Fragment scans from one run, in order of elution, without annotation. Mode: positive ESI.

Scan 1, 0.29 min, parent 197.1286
57.070 6
71.939 5
95.082 10
113.031 100
113.068 9
113.947 56
114.087 11
114.949 19
137.101 14
137.898 7
138.101 9
141.086 22
152.922 20
154.902 9
154.970 19
155.036 8
155.076 89
155.111 27
155.973 48
169.087 8
179.101 10
180.104 7

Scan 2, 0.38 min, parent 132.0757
58.066 17
72.079 6
73.039 5
73.087 3
74.059 2
86.094 100
87.053 4
90.053 86
90.089 10
100.110 5
114.062 5
114.097 3
114.123 6
115.083 19
115.131 5

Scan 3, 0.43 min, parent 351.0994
84.082 2
88.113 1
98.980 1
127.087 2
128.954 3
144.929 1
196.138 2
197.130 1
197.143 1
208.077 2
209.166 2
244.933 3
245.882 2
246.925 2
250.159 1
268.228 2
293.122 3
293.163 2
309.147 2
309.189 3
316.930 1
351.099 100

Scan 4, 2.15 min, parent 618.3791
88.113 20
531.260 1
531.282 1
559.170 1
618.378 100

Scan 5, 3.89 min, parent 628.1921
73.049 2
207.031 8
223.064 24
241.074 3
266.998 19
281.050 19
297.083 7
341.017 18
355.070 92
371.101 100
389.115 2
429.089 16
445.120 26
593.159 9
611.166 5
628.194 70

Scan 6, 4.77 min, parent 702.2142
73.049 1
147.066 2
149.045 1
207.032 4
223.063 12
266.999 11
281.050 16
297.082 9
315.093 3
341.017 26
355.069 56
371.101 54
429.089 40
445.119 38
463.129 1
503.101 2
519.136 3
651.148 2
667.175 11
685.181 2
702.212 100

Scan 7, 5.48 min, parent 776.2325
147.066 1
207.031 1
221.084 1
223.063 5
266.998 5
281.051 13
297.082 5
341.018 12
355.069 33
371.100 34
389.112 2
415.037 2
429.089 17
445.120 18
503.107 12
519.137 4
741.193 12
776.228 100

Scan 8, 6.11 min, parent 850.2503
207.031 1
221.084 1
223.063 3
266.999 4
281.051 9
297.082 3
341.017 10
355.070 38
371.100 28
415.036 2
429.088 14
445.119 16
463.131 1
503.107 5
519.138 3
577.124 2
593.157 1
799.180 1
815.211 13
850.249 100

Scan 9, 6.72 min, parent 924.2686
207.031 1
221.085 1
223.064 2
266.999 3
281.052 5
297.082 2
341.018 8
355.070 22
371.101 21
415.039 1
429.089 19
445.120 13
503.107 3
519.138 3
577.123 1
651.143 1
873.198 1
889.232 12
924.269 100

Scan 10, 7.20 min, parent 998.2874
207.032 1
221.086 1
223.064 1
266.998 2
281.051 5
297.082 1
341.017 6
355.070 16
371.101 17
415.041 1
429.089 13
445.120 12
503.107 6
519.139 2
593.155 1
725.159 1
741.194 1
947.221 1
963.250 10
998.287 100

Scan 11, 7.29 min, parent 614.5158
83.088 2
100.112 33
103.041 1
133.085 1
266.999 1
281.011 4
295.031 1
309.047 1
429.230 6
521.260 1
549.332 1
563.347 3
579.368 2
579.386 1
597.390 3
614.516 100

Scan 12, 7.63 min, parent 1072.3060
221.085 1
223.066 1
266.998 2
281.051 4
295.107 1
297.082 1
341.017 5
355.071 15
371.102 14
415.034 1
429.086 11
445.120 10
503.109 4
519.138 2
577.125 2
664.455 1
665.452 1
1021.261 1
1037.234 2
1037.277 6
1037.318 1
1072.309 100

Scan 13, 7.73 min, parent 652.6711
88.113 17
281.297 1
282.283 2
309.326 1
310.308 1
327.336 1
565.567 13
574.746 1
590.819 1
590.872 1
592.799 1
635.391 1
652.670 100

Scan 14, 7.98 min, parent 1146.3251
221.084 1
266.998 1
281.050 3
297.081 1
341.019 4
355.069 12
371.100 12
415.031 1
429.088 10
445.119 9
503.105 4
519.140 2
577.129 1
889.233 1
1095.261 1
1111.287 11
1146.325 100

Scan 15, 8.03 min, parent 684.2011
147.061 1
207.028 1
207.037 2
221.083 5
223.062 1
266.999 2
281.048 3
295.102 1
324.988 1
341.019 18
355.069 12
371.107 1
400.983 2
415.027 1
429.089 28
445.124 1
474.982 1
489.066 1
682.016 1
684.202 100

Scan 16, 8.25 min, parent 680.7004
88.113 4
439.205 4
495.265 16
551.329 21
593.600 3
607.390 28
663.453 100
680.702 24

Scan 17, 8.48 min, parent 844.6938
201.031 5
219.174 9
243.078 19
257.093 2
299.142 6
351.135 26
407.198 24
463.261 8
589.404 11
645.462 19
749.463 4
771.599 3
827.666 100
844.691 36

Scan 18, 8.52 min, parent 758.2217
147.065 1
184.072 2
207.031 1
221.084 3
266.996 1
281.051 15
295.102 1
326.965 1
341.018 7
355.070 5
369.124 1
415.036 5
429.088 8
503.106 12
758.219 100

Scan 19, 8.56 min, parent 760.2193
147.068 1
184.072 12
221.084 2
281.051 8
282.048 3
283.050 4
341.018 2
342.018 1
343.015 3
355.066 1
356.072 1
357.069 2
415.035 1
416.040 1
417.037 2
429.086 2
430.088 1
431.089 3
503.109 3
504.110 2
505.103 6
760.220 100

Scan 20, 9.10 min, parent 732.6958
88.113 14
89.061 1
133.086 2
177.111 1
184.074 1
547.330 7
715.515 1
732.699 100

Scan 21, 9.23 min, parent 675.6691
360.352 15
640.628 100
675.664 11

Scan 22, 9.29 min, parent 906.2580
147.065 1
207.031 1
221.084 3
267.000 1
281.049 4
295.105 1
341.018 5
355.069 11
369.123 1
400.986 1
415.036 1
429.088 16
489.057 1
503.102 2
577.126 1
651.142 1
889.239 1
906.257 100

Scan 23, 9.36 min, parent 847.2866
147.065 1
207.031 4
208.035 1
221.083 13
222.085 5
281.049 3
282.053 1
295.104 9
296.102 8
355.069 1
356.071 1
369.122 9
370.124 8
443.137 1
662.603 1
760.580 2
830.239 1
830.269 2
847.292 100

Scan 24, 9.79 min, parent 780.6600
221.047 6
222.047 6
223.045 7
462.297 3
463.291 4
473.329 2
474.334 8
475.329 19
491.326 3
493.338 3
715.574 3
721.475 2
727.609 9
733.584 3
744.457 3
745.623 100
762.652 4
763.630 15
780.658 83

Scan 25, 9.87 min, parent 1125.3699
88.113 11
89.115 1
889.647 2
967.569 1
1063.679 2
1063.775 1
1065.677 2
1065.691 1
1065.735 3
1125.375 100

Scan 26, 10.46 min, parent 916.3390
355.070 2
356.071 1
569.188 1
610.875 4
611.879 34
612.885 29
613.890 11
749.450 1
749.495 1
821.470 7
833.495 1
839.460 1
851.518 3
863.553 2
881.568 4
916.341 100

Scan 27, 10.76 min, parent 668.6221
147.117 2
161.133 2
369.352 39
370.355 100
371.358 67
668.626 67

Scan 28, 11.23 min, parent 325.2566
84.082 6
88.114 100
102.130 5
127.085 4
175.112 4
180.175 8
181.061 4
196.145 6
208.169 15
222.977 8
223.107 13
224.106 7
224.179 7
238.156 23
242.132 4
242.188 17
264.987 22
265.030 4
266.186 5
283.164 5
307.227 5
308.258 11

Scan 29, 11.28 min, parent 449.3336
59.063 100
88.113 8
89.116 2
102.129 5
350.349 7
362.203 3
366.211 3
368.333 4
407.181 2
414.285 3

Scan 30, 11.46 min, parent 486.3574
88.114 44
102.128 5
116.145 1
399.245 3
399.255 3
469.350 3
486.354 100

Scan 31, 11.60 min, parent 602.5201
88.078 2
88.113 58
133.085 2
177.112 2
416.257 5
417.259 8
525.218 5
537.256 4
555.269 3
585.445 2
602.513 100

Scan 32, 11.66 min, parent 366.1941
88.113 62
201.046 10
223.107 4
279.093 100
324.192 3
331.257 6
349.253 3

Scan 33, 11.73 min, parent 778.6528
116.143 12
193.016 3
209.011 2
221.047 19
237.042 5
461.291 6
473.329 27
489.321 4
491.343 4
713.580 3
725.612 12
731.594 3
743.622 100
760.651 3
761.633 14
778.657 80

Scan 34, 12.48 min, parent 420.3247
88.113 39
102.129 10
149.022 31
150.025 16
281.013 9
294.992 10
297.008 23
309.049 12
313.005 65
325.041 100
343.052 15
355.094 15
367.337 52
385.138 14
385.305 12
385.346 99
403.137 13
403.151 11
403.232 20
403.313 11
403.338 8
403.354 25

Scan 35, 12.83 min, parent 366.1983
88.113 63
201.047 11
223.107 4
257.214 2
279.094 100
279.178 2
282.180 4
324.193 2
331.251 6
366.199 33

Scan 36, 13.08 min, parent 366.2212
88.113 69
201.045 10
223.106 4
279.093 100
282.180 3
324.191 2
331.249 4
349.291 3

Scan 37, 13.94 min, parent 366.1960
88.113 58
201.047 11
223.111 5
279.093 100
282.184 3
331.259 6
349.245 2
349.288 3
366.198 34

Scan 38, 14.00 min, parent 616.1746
102.128 2
498.144 1
557.163 11
616.176 100

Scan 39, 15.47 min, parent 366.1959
88.113 56
201.046 11
223.108 5
279.093 100
282.182 3
331.250 5
366.198 31

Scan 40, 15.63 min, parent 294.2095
88.114 19
102.129 26
103.133 18
113.951 7
131.962 5
157.049 12
161.096 100
174.007 10
175.113 5
203.106 42
210.124 5
221.117 48
234.066 7
235.169 9
238.144 6
252.138 6
252.172 8
259.116 6
277.128 11
277.179 49
277.219 15
294.211 89

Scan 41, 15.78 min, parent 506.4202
74.098 2
88.113 23
102.129 2
116.143 100
506.421 46

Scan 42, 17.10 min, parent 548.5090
88.114 3
102.128 2
107.050 17
149.060 39
163.111 5
167.070 19
205.123 3
219.175 3
419.352 86
475.415 100
531.427 2
531.476 13
548.504 92

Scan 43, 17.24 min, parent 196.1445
54.940 3
69.963 14
71.942 10
73.030 2
112.051 9
113.951 100
131.962 4
137.107 2
154.098 11
154.977 99
179.093 4
179.125 2
196.143 29

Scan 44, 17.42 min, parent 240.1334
84.082 4
85.041 23
98.976 3
114.030 2
127.087 52
139.086 3
149.022 10
156.076 2
157.975 3
158.014 5
163.076 3
164.078 2
177.056 4
180.978 11
181.098 3
195.122 6
198.088 7
198.121 7
223.092 3
223.115 11
223.155 4
240.135 100

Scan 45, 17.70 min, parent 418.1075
88.113 100
102.126 2
105.027 6
128.949 3
133.980 3
245.027 13
256.970 5
311.879 5
313.953 19
330.005 11
336.132 9
341.203 3
357.956 7
365.317 4
374.000 14
383.299 19
383.319 36
383.339 7
401.229 9
401.308 4
401.341 40
418.112 36

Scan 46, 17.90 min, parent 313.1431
65.040 3
91.056 72
110.060 2
121.028 2
149.023 100
164.917 4
205.085 27
239.070 8
254.146 2
296.192 4
296.225 3
313.143 60

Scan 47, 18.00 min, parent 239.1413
59.054 3
77.039 2
84.083 4
105.033 10
110.026 3
127.050 7
127.086 2
128.034 4
136.075 2
138.098 2
154.084 6
155.044 7
155.084 4
156.079 2
163.074 22
169.095 8
170.080 8
197.092 14
197.138 4
211.139 3
221.140 2
239.140 100

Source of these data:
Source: Homo sapiens
Method: positive mode
Clinical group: control (non-SIDS death)
Material: postmortem serum
Project: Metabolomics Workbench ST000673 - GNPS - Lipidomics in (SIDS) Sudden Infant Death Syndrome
